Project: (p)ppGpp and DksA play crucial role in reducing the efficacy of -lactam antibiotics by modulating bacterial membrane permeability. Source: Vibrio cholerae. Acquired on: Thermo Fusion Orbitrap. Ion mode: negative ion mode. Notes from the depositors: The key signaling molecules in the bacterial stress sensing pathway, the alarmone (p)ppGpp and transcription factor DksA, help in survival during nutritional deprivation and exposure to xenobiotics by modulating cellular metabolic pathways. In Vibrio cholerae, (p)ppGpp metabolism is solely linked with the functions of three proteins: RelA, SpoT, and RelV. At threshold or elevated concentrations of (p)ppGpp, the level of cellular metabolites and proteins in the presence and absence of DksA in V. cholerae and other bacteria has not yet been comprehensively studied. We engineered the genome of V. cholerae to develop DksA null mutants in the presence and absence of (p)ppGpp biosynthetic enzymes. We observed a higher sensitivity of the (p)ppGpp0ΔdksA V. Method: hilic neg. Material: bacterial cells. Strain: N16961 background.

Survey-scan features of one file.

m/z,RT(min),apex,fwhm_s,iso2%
943.3489,2.03,1.4e4,18,-
434.4908,2.03,1.4e4,23,-
252.9736,2.03,1.3e4,16,-
925.0146,2.03,1.3e4,23,-
728.6717,2.03,1.3e4,30,-
405.9921,2.03,1.3e4,7,-
304.9784,2.03,1.2e4,11,-
277.4782,2.03,1.2e4,18,-
984.0090,2.03,1.2e4,28,-
413.9804,2.03,1.2e4,18,-
447.3187,2.03,1.1e4,16,-
976.6858,2.03,1.0e4,21,-
352.9890,2.03,1.0e4,23,-
458.9955,2.03,1.0e4,18,-
804.6681,2.03,1.0e4,12,-
918.5107,2.03,9.9e3,14,-
218.9026,2.03,8.9e3,39,-
408.6551,2.03,8.3e3,11,-
699.3274,2.03,8.0e3,23,-
393.2780,2.06,4.3e4,43,-
978.6830,2.06,3.4e4,27,-
552.6598,2.06,2.8e4,20,-
697.9956,2.06,2.5e4,23,-
676.3341,2.06,2.4e4,23,-
218.9409,2.06,2.4e4,27,-
764.6725,2.06,2.1e4,16,-
479.9917,2.06,2.0e4,23,-
730.6692,2.06,1.8e4,23,-
657.3350,2.06,1.8e4,25,-
837.7559,2.06,1.7e4,27,-
275.4812,2.06,1.6e4,21,-
438.4850,2.06,1.6e4,23,-
300.9843,2.06,1.6e4,23,-
836.7583,2.06,1.5e4,27,-
944.6789,2.06,1.4e4,28,-
839.6714,2.06,1.3e4,20,-
604.3321,2.06,1.2e4,18,-
877.2608,2.06,1.2e4,27,-
929.7646,2.06,1.1e4,18,-
621.9991,2.06,8.9e3,12,-
870.0145,2.06,7.7e3,20,-
730.5020,2.06,7.2e3,18,-
498.9909,2.09,5.7e4,25,-
498.3252,2.09,5.5e4,23,-
82.9717,2.09,5.5e4,20,-
499.6565,2.09,5.3e4,27,-
693.3363,2.09,5.2e4,25,-
407.9893,2.09,4.6e4,25,-
460.9927,2.09,4.5e4,27,-
981.3456,2.09,4.4e4,23,-
980.6802,2.09,4.4e4,27,-
839.5046,2.09,4.2e4,23,34
945.5106,2.09,4.2e4,23,-
692.6706,2.09,4.1e4,23,-
944.5127,2.09,3.9e4,25,-
784.3378,2.09,3.8e4,21,-
96.9874,2.09,3.8e4,21,-
331.4800,2.09,3.8e4,23,-
660.6634,2.09,3.5e4,27,-
840.6696,2.09,3.5e4,21,-
480.6574,2.09,3.4e4,23,-
785.0032,2.09,3.4e4,27,-
551.9939,2.09,3.2e4,21,-
553.3254,2.09,3.0e4,21,-
982.6775,2.09,3.0e4,20,-
461.9910,2.09,3.0e4,23,-
383.4847,2.09,2.9e4,18,-
435.4894,2.09,2.8e4,20,-
678.3312,2.09,2.7e4,25,-
496.9937,2.09,2.6e4,23,-
732.0003,2.09,2.6e4,20,-
802.6713,2.09,2.5e4,20,-
834.0123,2.09,2.3e4,25,-
466.9837,2.09,2.2e4,23,-
678.9965,2.09,2.2e4,20,-
641.6639,2.09,2.2e4,20,-
942.0157,2.09,2.2e4,23,-
820.3389,2.09,2.2e4,23,-
642.3301,2.09,2.1e4,21,-
927.0114,2.09,2.1e4,23,-
427.6541,2.09,2.0e4,20,-
357.9816,2.09,2.0e4,23,-
428.9855,2.09,2.0e4,16,-
640.3332,2.09,1.9e4,18,-
550.6626,2.09,1.9e4,20,-
491.4882,2.09,1.9e4,25,-
553.9908,2.09,1.9e4,18,-
679.6629,2.09,1.8e4,14,-
220.9380,2.09,1.8e4,23,-
110.9167,2.09,1.7e4,27,-
732.6657,2.09,1.6e4,23,-
870.6797,2.09,1.4e4,25,-
461.6580,2.09,1.4e4,21,-
804.0025,2.09,1.4e4,25,-
518.6554,2.09,1.4e4,18,-
549.9969,2.09,1.3e4,18,-
819.0071,2.09,1.3e4,21,-
589.3267,2.09,1.2e4,25,-
554.6563,2.09,1.2e4,20,-
749.0021,2.09,1.2e4,9,-
656.6694,2.09,1.2e4,14,-
426.3228,2.09,1.2e4,14,-
492.4868,2.09,1.2e4,16,-
698.6615,2.09,1.2e4,25,-
623.3308,2.09,1.1e4,27,-
291.2099,2.09,1.0e4,20,-
717.4720,2.09,9.9e3,16,-
544.4914,2.09,9.3e3,16,-
502.3195,2.09,9.1e3,9,-
783.0063,2.12,3.6e4,27,-
697.3303,2.12,3.4e4,27,-
766.6699,2.12,3.2e4,27,-
835.0112,2.12,3.2e4,21,-
873.3423,2.12,2.9e4,23,-
835.5108,2.12,2.7e4,21,-
871.3454,2.12,2.1e4,20,-
488.4927,2.12,2.0e4,25,-
426.9883,2.12,2.0e4,23,-
983.3432,2.12,2.0e4,20,-
841.3350,2.12,1.7e4,27,-
931.7603,2.12,1.7e4,20,-
781.6748,2.12,1.7e4,25,-
930.7622,2.12,1.6e4,20,-
587.9954,2.12,1.3e4,25,-
929.0092,2.12,1.3e4,27,-
606.9945,2.12,1.3e4,23,-
986.9904,2.12,1.3e4,7,-
319.2411,2.12,1.1e4,20,-
483.3203,2.12,1.1e4,12,-
586.6636,2.12,1.1e4,23,-
704.3071,2.12,1.0e4,36,-
948.7459,2.12,9.1e3,36,-
102.0195,2.15,4.5e4,20,-
128.0352,2.15,4.4e4,20,-
158.0822,2.15,2.7e4,18,-
129.0192,2.15,2.7e4,16,-
173.0819,2.15,2.1e4,16,-
127.0152,2.15,1.4e4,25,-
112.9991,2.15,1.1e4,27,-
72.9929,2.15,6.6e3,21,-
112.9854,2.18,4.5e4,21,-
88.0038,2.18,3.6e4,16,-
98.0246,2.18,3.4e4,41,-
142.0508,2.18,3.3e4,21,-
159.0662,2.18,2.2e4,16,-
144.0665,2.18,2.1e4,18,-
145.0869,2.18,1.4e4,30,-
130.0508,2.18,1.4e4,27,-
183.1026,2.18,9.4e3,14,-
115.0399,2.21,4.8e4,32,-
424.2472,2.21,4.2e4,11,-
146.8666,2.21,3.8e4,7,-
144.8696,2.21,3.7e4,9,-
166.8347,2.21,3.5e4,7,-
112.0402,2.21,2.3e4,12,-
324.0233,2.21,1.6e4,7,-
131.0712,2.21,1.5e4,37,-
185.1183,2.21,1.4e4,35,-
137.0243,2.21,1.3e4,25,-
300.1930,2.21,1.2e4,18,-
184.9858,2.21,9.7e3,14,-
201.1132,2.21,9.1e3,21,-
117.0555,2.21,8.8e3,37,-
216.0513,2.21,6.9e3,7,-
157.0505,2.21,6.5e3,18,-
247.0396,2.21,6.4e3,11,-
325.0792,2.24,3.1e4,11,-
186.8285,2.24,2.9e4,11,-
115.9205,2.24,2.8e4,7,-
130.8890,2.24,2.5e4,7,-
292.0707,2.24,2.3e4,12,-
262.0392,2.24,2.3e4,9,-
132.8677,2.24,1.9e4,39,-
166.9837,2.24,1.4e4,9,-
100.9334,2.24,1.4e4,5,-
158.8466,2.24,1.2e4,14,-
265.1326,2.24,1.2e4,9,-
161.8423,2.24,1.1e4,11,-
170.0238,2.24,1.1e4,25,-
297.2436,2.24,1.1e4,147,-
329.1527,2.24,9.9e3,9,-
706.3546,2.24,9.5e3,11,-
630.4249,2.24,9.3e3,20,-
127.0763,2.24,9.1e3,25,-
294.0678,2.24,9.1e3,14,-
138.8899,2.24,7.6e3,30,-
192.9586,2.24,7.5e3,20,-
141.0919,2.24,6.0e3,28,-
173.1182,2.24,5.0e3,28,-
330.6998,2.27,5.5e4,23,-
336.6915,2.27,3.8e4,18,-
406.6296,2.27,3.6e4,11,-
137.8917,2.27,3.6e4,25,-
408.6268,2.27,3.6e4,11,-
482.5593,2.27,3.4e4,16,-
480.5621,2.27,3.0e4,11,-
242.7903,2.27,2.6e4,25,-
484.5565,2.27,2.6e4,11,-
374.0187,2.27,2.6e4,30,-
262.7589,2.27,2.0e4,12,-
166.8605,2.27,2.0e4,11,-
556.4919,2.27,1.9e4,9,-
117.9285,2.27,1.9e4,27,-
168.8575,2.27,1.8e4,9,-
390.6556,2.27,1.8e4,12,-
410.6241,2.27,1.7e4,9,-
554.4949,2.27,1.5e4,9,-
119.9469,2.27,1.5e4,9,-
558.4892,2.27,1.4e4,9,-
404.6324,2.27,1.4e4,20,-
221.9501,2.27,1.3e4,7,-
486.5540,2.27,1.3e4,9,-
434.0044,2.27,1.3e4,28,-
244.7876,2.27,1.3e4,25,-
466.5853,2.27,1.2e4,21,-
338.6890,2.27,1.1e4,7,-
560.4863,2.27,1.1e4,9,-
468.5828,2.27,1.1e4,20,-
540.5180,2.27,1.0e4,18,-
436.0016,2.27,9.9e3,18,-
114.9339,2.27,8.5e3,25,-
632.4214,2.27,7.9e3,14,-
616.4480,2.27,7.8e3,18,-
422.2316,2.27,7.3e3,9,-
394.6501,2.27,7.1e3,20,-
690.3809,2.27,5.8e3,18,-
692.3780,2.27,5.4e3,11,-
220.0018,2.30,4.7e4,7,-
110.9756,2.30,4.0e4,9,-
316.7229,2.30,4.0e4,23,-
118.9181,2.30,3.8e4,35,-
197.9543,2.30,3.6e4,7,-
78.0347,2.30,3.2e4,9,-
318.7201,2.30,2.9e4,20,-
355.0454,2.30,2.9e4,5,-
205.9861,2.30,2.3e4,7,-
123.0216,2.30,2.1e4,9,-
286.8911,2.30,1.9e4,27,-
80.9650,2.30,1.7e4,9,-
392.6529,2.30,1.4e4,18,-
244.9405,2.30,1.2e4,9,-
464.5880,2.30,1.1e4,23,-
278.9809,2.30,1.0e4,28,-
142.0201,2.30,9.7e3,32,-
542.5154,2.30,9.5e3,16,-
98.9667,2.30,9.3e3,23,-
478.5650,2.30,9.2e3,14,-
230.1592,2.30,8.2e3,12,-
324.8652,2.30,8.2e3,14,-
83.0500,2.30,8.1e3,7,-
628.4276,2.30,7.4e3,7,-
300.7489,2.30,6.6e3,16,-
614.4509,2.30,6.4e3,21,-
113.0606,2.30,6.1e3,23,-
217.0031,2.33,4.5e4,30,-
136.0281,2.33,4.5e4,30,-
92.0252,2.33,4.0e4,34,-
153.8685,2.33,3.9e4,14,-
360.9982,2.33,3.1e4,23,-
155.8655,2.33,2.4e4,30,-
181.0273,2.33,2.1e4,9,-
314.7260,2.33,2.1e4,23,-
240.7933,2.33,1.4e4,25,-
277.8023,2.33,7.5e3,14,-
157.8626,2.33,7.3e3,16,-
394.8028,2.33,7.0e3,14,-
280.2841,2.33,6.8e3,14,-
124.0402,2.33,6.6e3,32,-
136.8987,2.33,6.3e3,12,-
538.5210,2.33,6.2e3,18,-
218.9833,2.36,2.1e4,9,-
389.1205,2.36,1.9e4,5,-
243.0279,2.36,1.3e4,16,-
99.0450,2.36,1.2e4,18,-
377.1203,2.36,1.2e4,16,-
232.9756,2.36,1.0e4,28,-
201.0255,2.36,1.0e4,25,-
199.1340,2.36,9.4e3,32,-
254.9351,2.36,9.4e3,9,-
108.0215,2.36,5.3e3,12,-
302.7460,2.36,5.1e3,11,-
430.1105,2.39,4.0e4,11,-
228.9425,2.39,2.0e4,7,-
282.2519,2.39,1.4e4,30,-
201.8021,2.39,1.1e4,30,-
156.0067,2.39,9.6e3,7,-
195.0874,2.39,9.6e3,20,-
502.8342,2.39,7.1e3,23,-
158.9950,2.39,6.5e3,28,-
213.8893,2.41,3.6e4,11,-
215.8863,2.41,2.1e4,12,-
135.0504,2.41,1.8e4,23,-
189.0339,2.41,1.8e4,12,-
234.9759,2.41,1.4e4,28,-
375.2754,2.41,1.2e4,59,-
279.0943,2.41,1.2e4,25,-
243.1086,2.41,7.9e3,18,-
500.8368,2.41,6.3e3,21,-
155.0461,2.41,5.8e3,16,-
199.8050,2.44,4.7e4,30,-
329.1104,2.44,3.9e4,21,-
243.9681,2.44,3.4e4,9,-
217.0120,2.44,2.6e4,7,-
187.0014,2.44,2.4e4,9,-
263.0191,2.44,2.2e4,11,-
83.0249,2.44,2.2e4,243,-
164.9538,2.44,2.1e4,9,-
172.9857,2.44,2.0e4,11,-
103.0399,2.44,1.7e4,12,-
146.9829,2.44,1.7e4,11,-
125.0009,2.44,1.5e4,7,-
356.1212,2.44,1.2e4,12,-
134.8647,2.44,1.1e4,37,-
279.0973,2.44,9.7e3,27,-
336.9516,2.44,9.3e3,7,-
426.9041,2.44,6.8e3,21,-
137.9178,2.44,6.4e3,25,-
325.0112,2.44,5.7e3,12,-
126.9980,2.44,5.0e3,7,-
95.0249,2.44,4.8e3,12,-
162.0420,2.47,2.8e4,9,-
147.0297,2.47,1.3e4,16,-
311.0986,2.47,1.2e4,11,-
371.0499,2.47,1.1e4,9,-
359.7160,2.47,6.8e3,25,-
257.8192,2.50,3.8e4,28,-
390.9276,2.50,3.2e4,25,-
330.2036,2.50,2.7e4,14,-
283.0399,2.50,2.1e4,30,-
171.9468,2.50,2.0e4,16,-
176.0022,2.50,1.5e4,7,-
282.0332,2.50,1.3e4,30,-
374.9536,2.50,8.9e3,21,-
278.9963,2.50,8.0e3,20,-
652.6966,2.50,6.2e3,16,-
650.6991,2.50,5.8e3,14,-
165.0408,2.50,5.6e3,21,-
135.0165,2.50,5.3e3,23,-
249.0551,2.50,5.2e3,9,-
406.9494,2.50,4.9e3,14,-
245.0662,2.53,4.6e4,30,-
221.0667,2.53,4.4e4,28,-
215.1402,2.53,4.2e4,9,-
231.0446,2.53,3.9e4,9,-
281.0877,2.53,3.2e4,28,-
392.9248,2.53,2.8e4,25,-
255.8222,2.53,2.7e4,28,-
267.0724,2.53,2.6e4,25,-
233.0084,2.53,2.5e4,28,-
324.9865,2.53,2.2e4,32,-
202.9875,2.53,1.3e4,28,-
185.0567,2.53,1.3e4,14,-
140.0352,2.53,1.2e4,30,-
132.0123,2.53,1.2e4,11,-
420.0722,2.53,1.1e4,9,-
466.8572,2.53,9.3e3,20,-
523.1088,2.53,8.3e3,18,-
230.1036,2.53,8.1e3,11,-
376.9507,2.53,8.0e3,23,-
428.9015,2.53,7.2e3,23,-
403.9041,2.53,6.9e3,14,-
261.8925,2.53,6.8e3,18,-
394.9222,2.53,6.7e3,18,-
405.9010,2.53,6.6e3,18,-
343.0375,2.53,5.0e3,12,-
286.1774,2.56,5.0e4,12,-
354.9688,2.56,1.8e4,27,-
286.0683,2.56,1.3e4,27,-
400.9562,2.56,1.2e4,21,-
259.8165,2.56,1.1e4,25,-
358.8264,2.56,8.8e3,23,-
322.1542,2.56,8.7e3,11,-
279.0832,2.56,7.9e3,16,-
328.0789,2.56,7.6e3,21,-
160.9113,2.56,5.3e3,14,-
185.0455,2.56,5.0e3,12,-
218.9927,2.59,3.5e4,18,-
280.0364,2.59,3.4e4,32,-
192.9899,2.59,1.9e4,27,-
405.0788,2.59,1.7e4,21,-
292.9254,2.59,1.1e4,20,-
203.0186,2.59,9.9e3,14,-
311.0497,2.59,9.9e3,18,-
459.2027,2.59,9.2e3,30,-
490.9894,2.59,9.2e3,16,-
112.9878,2.59,8.5e3,137,-
143.9784,2.59,7.4e3,20,-
111.0450,2.59,7.0e3,7,-
102.9566,2.59,7.0e3,23,-
329.0217,2.59,6.3e3,18,-
410.9855,2.59,5.1e3,11,-
152.0352,2.62,3.6e4,192,-
161.0091,2.62,3.4e4,27,-
110.0246,2.62,3.2e4,32,-
309.0258,2.62,3.1e4,16,-
155.0349,2.62,3.1e4,9,-
316.1879,2.62,2.7e4,14,-
495.8912,2.62,2.2e4,11,-
91.0035,2.62,1.9e4,18,-
487.1319,2.62,1.7e4,18,-
